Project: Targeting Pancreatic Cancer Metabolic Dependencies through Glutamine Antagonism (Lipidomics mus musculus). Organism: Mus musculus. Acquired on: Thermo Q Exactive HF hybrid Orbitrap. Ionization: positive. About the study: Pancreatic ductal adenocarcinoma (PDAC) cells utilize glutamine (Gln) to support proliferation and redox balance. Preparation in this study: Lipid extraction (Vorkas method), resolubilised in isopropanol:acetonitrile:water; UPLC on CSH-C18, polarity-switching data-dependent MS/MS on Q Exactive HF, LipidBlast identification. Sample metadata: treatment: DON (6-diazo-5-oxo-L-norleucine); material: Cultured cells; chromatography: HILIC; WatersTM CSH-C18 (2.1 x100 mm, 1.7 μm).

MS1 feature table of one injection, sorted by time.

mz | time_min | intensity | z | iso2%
411.0936 | 0.81 | 7.9e4 | 1 | 13
413.3374 | 0.83 | 2.8e4 | - | -
450.0648 | 0.89 | 1.6e4 | - | -
389.2927 | 0.89 | 1.3e4 | - | -
461.3580 | 0.91 | 3.3e4 | - | -
485.1124 | 0.91 | 1.9e4 | - | -
403.3054 | 0.91 | 1.6e4 | - | -
383.2638 | 0.93 | 1.3e4 | - | -
461.2851 | 0.96 | 1.5e5 | 1 | -
441.1885 | 0.96 | 9.5e4 | - | -
490.3373 | 0.96 | 6.7e4 | - | -
476.3214 | 0.96 | 1.9e4 | - | -
462.3056 | 0.96 | 1.5e4 | - | -
551.9129 | 0.96 | 1.3e4 | - | -
361.2345 | 1.02 | 1.7e4 | 1 | -
535.8834 | 1.07 | 1.4e4 | - | -
357.1466 | 1.07 | 1.3e4 | - | -
383.2039 | 1.09 | 1.2e5 | - | -
352.0551 | 1.11 | 1.7e5 | - | -
374.0369 | 1.11 | 1.5e5 | - | -
686.0988 | 1.11 | 4.0e4 | 1 | -
472.0044 | 1.11 | 3.2e4 | - | -
589.0445 | 1.11 | 2.5e4 | - | -
421.3353 | 1.11 | 2.4e4 | - | -
419.2756 | 1.11 | 2.4e4 | - | -
405.0095 | 1.11 | 2.2e4 | - | -
630.0714 | 1.11 | 1.9e4 | - | -
450.0230 | 1.11 | 1.9e4 | - | -
611.0266 | 1.11 | 1.8e4 | - | -
608.0890 | 1.11 | 1.6e4 | - | -
652.0532 | 1.11 | 1.5e4 | - | -
718.0229 | 1.13 | 3.7e4 | - | -
720.0201 | 1.13 | 3.3e4 | - | -
357.0552 | 1.13 | 3.3e4 | - | -
716.0261 | 1.13 | 3.1e4 | - | -
413.1237 | 1.13 | 2.0e4 | - | -
426.9913 | 1.13 | 1.6e4 | - | -
722.0169 | 1.13 | 1.5e4 | - | -
369.0068 | 1.13 | 1.4e4 | - | -
714.0290 | 1.13 | 1.2e4 | - | -
717.0613 | 1.15 | 1.6e5 | - | -
362.0851 | 1.15 | 1.6e5 | 1 | -
359.1034 | 1.15 | 1.3e5 | - | -
664.1170 | 1.15 | 1.3e5 | 1 | -
709.0734 | 1.15 | 1.3e5 | - | -
1194.0908 | 1.15 | 1.3e5 | - | -
1192.0938 | 1.15 | 1.3e5 | - | -
1196.0878 | 1.15 | 1.1e5 | - | -
446.0542 | 1.15 | 9.7e4 | - | -
444.0571 | 1.15 | 8.2e4 | - | -
1198.0852 | 1.15 | 7.2e4 | - | -
719.0584 | 1.15 | 6.5e4 | - | -
448.0512 | 1.15 | 5.9e4 | - | -
499.0565 | 1.15 | 5.0e4 | - | -
1463.1025 | 1.15 | 4.7e4 | - | -
1115.5857 | 1.15 | 4.0e4 | - | -
497.0599 | 1.15 | 3.8e4 | - | -
707.0761 | 1.15 | 2.8e4 | - | -
716.5434 | 1.15 | 2.3e4 | - | -
378.0578 | 1.15 | 2.1e4 | - | -
542.0686 | 1.15 | 2.0e4 | - | -
540.3167 | 1.15 | 1.7e4 | - | -
366.1329 | 1.15 | 1.7e4 | - | -
564.0505 | 1.15 | 1.4e4 | - | -
368.0284 | 1.15 | 1.3e4 | - | -
568.1851 | 1.17 | 1.7e5 | - | -
356.0757 | 1.17 | 4.5e4 | - | -
377.0454 | 1.17 | 1.5e4 | - | -
537.1953 | 1.20 | 1.6e5 | - | -
406.1322 | 1.20 | 1.4e5 | - | -
365.1055 | 1.20 | 6.1e4 | - | -
400.0405 | 1.20 | 3.8e4 | - | -
370.0523 | 1.20 | 3.5e4 | - | -
448.3276 | 1.20 | 1.5e4 | - | -
388.2542 | 1.22 | 9.2e4 | - | -
432.2807 | 1.22 | 9.1e4 | - | -
476.3069 | 1.22 | 7.8e4 | - | -
369.2496 | 1.24 | 2.4e4 | - | -
627.0215 | 1.26 | 1.9e5 | - | -
572.9662 | 1.26 | 1.9e5 | - | -
476.9474 | 1.26 | 1.5e5 | - | -
558.0497 | 1.26 | 1.5e5 | - | -
408.0591 | 1.26 | 1.4e5 | - | -
425.2873 | 1.26 | 1.4e5 | 1 | -
654.9698 | 1.26 | 1.3e5 | - | -
722.9571 | 1.26 | 1.3e5 | - | -
640.9540 | 1.26 | 1.2e5 | - | -
695.0085 | 1.26 | 1.2e5 | - | -
506.9370 | 1.26 | 1.1e5 | - | -
777.0115 | 1.26 | 1.0e5 | - | -
478.9889 | 1.26 | 1.0e5 | - | -
804.9600 | 1.26 | 9.6e4 | - | -
381.0118 | 1.26 | 9.2e4 | - | -
736.9733 | 1.26 | 8.6e4 | - | -
424.9342 | 1.26 | 8.1e4 | - | -
355.0461 | 1.26 | 8.0e4 | - | -
476.0468 | 1.26 | 8.0e4 | - | -
574.9245 | 1.26 | 8.0e4 | - | -
872.9472 | 1.26 | 7.8e4 | - | -
453.2094 | 1.26 | 7.8e4 | - | -
588.9405 | 1.26 | 7.6e4 | - | -
738.9297 | 1.26 | 7.6e4 | - | -
358.0280 | 1.26 | 7.1e4 | - | -
492.9215 | 1.26 | 6.9e4 | - | -
411.1624 | 1.26 | 6.4e4 | - | -
457.2772 | 1.26 | 6.0e4 | - | -
360.0403 | 1.26 | 5.8e4 | - | -
393.2095 | 1.26 | 5.6e4 | - | -
656.9280 | 1.26 | 5.3e4 | - | -
628.9800 | 1.26 | 5.1e4 | - | -
708.9408 | 1.26 | 4.8e4 | - | -
413.1601 | 1.26 | 4.6e4 | - | -
670.9440 | 1.26 | 4.5e4 | - | -
710.9619 | 1.28 | 1.9e5 | - | -
520.0518 | 1.28 | 1.8e5 | - | -
994.9681 | 1.28 | 1.8e5 | - | -
734.9442 | 1.28 | 1.8e5 | - | -
860.9515 | 1.28 | 1.8e5 | - | -
736.0716 | 1.28 | 1.8e5 | - | -
472.9606 | 1.28 | 1.7e5 | - | -
425.2144 | 1.28 | 1.6e5 | 1 | -
980.9516 | 1.28 | 1.5e5 | - | -
1060.9977 | 1.28 | 1.4e5 | - | -
600.9273 | 1.28 | 1.4e5 | - | -
351.2503 | 1.28 | 1.4e5 | 1 | -
709.0245 | 1.28 | 1.4e5 | - | -
441.2974 | 1.28 | 1.3e5 | - | -
506.0363 | 1.28 | 1.3e5 | - | -
588.0392 | 1.28 | 1.2e5 | - | -
652.9410 | 1.28 | 1.2e5 | - | -
438.0486 | 1.28 | 1.2e5 | - | -
722.0561 | 1.28 | 1.2e5 | - | -
764.9337 | 1.28 | 1.2e5 | - | -
441.1883 | 1.28 | 1.2e5 | - | -
409.1832 | 1.28 | 1.2e5 | - | -
538.0623 | 1.28 | 1.1e5 | - | -
560.9920 | 1.28 | 1.1e5 | - | -
530.0184 | 1.28 | 1.1e5 | - | -
928.9393 | 1.28 | 1.1e5 | - | -
682.9307 | 1.28 | 1.1e5 | - | -
640.0529 | 1.28 | 1.1e5 | - | -
868.9603 | 1.28 | 1.0e5 | - | -
602.0551 | 1.28 | 9.8e4 | - | -
786.9569 | 1.28 | 9.7e4 | - | -
492.0415 | 1.28 | 8.9e4 | - | -
488.9346 | 1.28 | 8.8e4 | - | -
790.9433 | 1.28 | 8.7e4 | - | -
832.9206 | 1.28 | 8.4e4 | - | -
1032.9659 | 1.28 | 8.3e4 | - | -
560.0287 | 1.28 | 8.1e4 | - | -
365.2661 | 1.28 | 8.1e4 | - | -
670.0427 | 1.28 | 8.0e4 | - | -
574.0446 | 1.28 | 7.9e4 | - | -
804.0591 | 1.28 | 7.8e4 | - | -
390.0300 | 1.28 | 7.7e4 | - | -
626.0374 | 1.28 | 7.3e4 | - | -
456.0588 | 1.28 | 7.3e4 | - | -
368.9335 | 1.28 | 7.2e4 | - | -
791.0273 | 1.28 | 7.2e4 | - | -
620.0659 | 1.28 | 7.2e4 | - | -
704.9540 | 1.28 | 7.2e4 | - | -
478.0261 | 1.28 | 6.8e4 | - | -
421.3286 | 1.28 | 6.5e4 | - | -
802.9311 | 1.28 | 6.5e4 | - | -
884.9339 | 1.28 | 6.5e4 | - | -
410.0386 | 1.28 | 5.7e4 | - | -
914.9237 | 1.28 | 5.6e4 | - | -
542.0184 | 1.28 | 5.1e4 | - | -
353.1570 | 1.28 | 4.9e4 | - | -
390.9571 | 1.28 | 4.7e4 | - | -
524.0467 | 1.28 | 4.7e4 | - | -
702.0687 | 1.28 | 4.7e4 | - | -
606.0501 | 1.28 | 4.6e4 | - | -
642.9958 | 1.28 | 4.5e4 | - | -
457.2703 | 1.28 | 4.5e4 | - | -
622.9517 | 1.28 | 4.4e4 | - | -
367.2243 | 1.28 | 4.3e4 | - | -
355.3318 | 1.28 | 4.3e4 | - | -
952.9217 | 1.28 | 4.1e4 | - | -
437.3023 | 1.28 | 3.9e4 | - | -
437.0493 | 1.28 | 3.7e4 | - | -
519.0525 | 1.28 | 3.5e4 | - | -
492.9323 | 1.28 | 3.4e4 | - | -
393.2974 | 1.28 | 3.4e4 | - | -
792.9856 | 1.28 | 2.8e4 | - | -
816.9469 | 1.32 | 1.8e5 | - | -
518.9240 | 1.32 | 1.3e5 | - | -
846.9368 | 1.32 | 1.0e5 | - | -
570.9374 | 1.32 | 1.0e5 | - | -
966.9367 | 1.32 | 8.2e4 | - | -
441.2612 | 1.32 | 5.7e4 | - | -
473.2509 | 1.32 | 4.5e4 | - | -
355.1490 | 1.32 | 4.4e4 | - | -
720.9285 | 1.32 | 4.0e4 | - | -
405.1857 | 1.32 | 3.9e4 | - | -
427.1364 | 1.32 | 3.4e4 | - | -
405.2458 | 1.32 | 2.6e4 | - | -
460.0154 | 1.32 | 2.1e4 | - | -
361.1257 | 1.32 | 1.9e4 | - | -
453.1669 | 1.34 | 2.6e4 | - | -
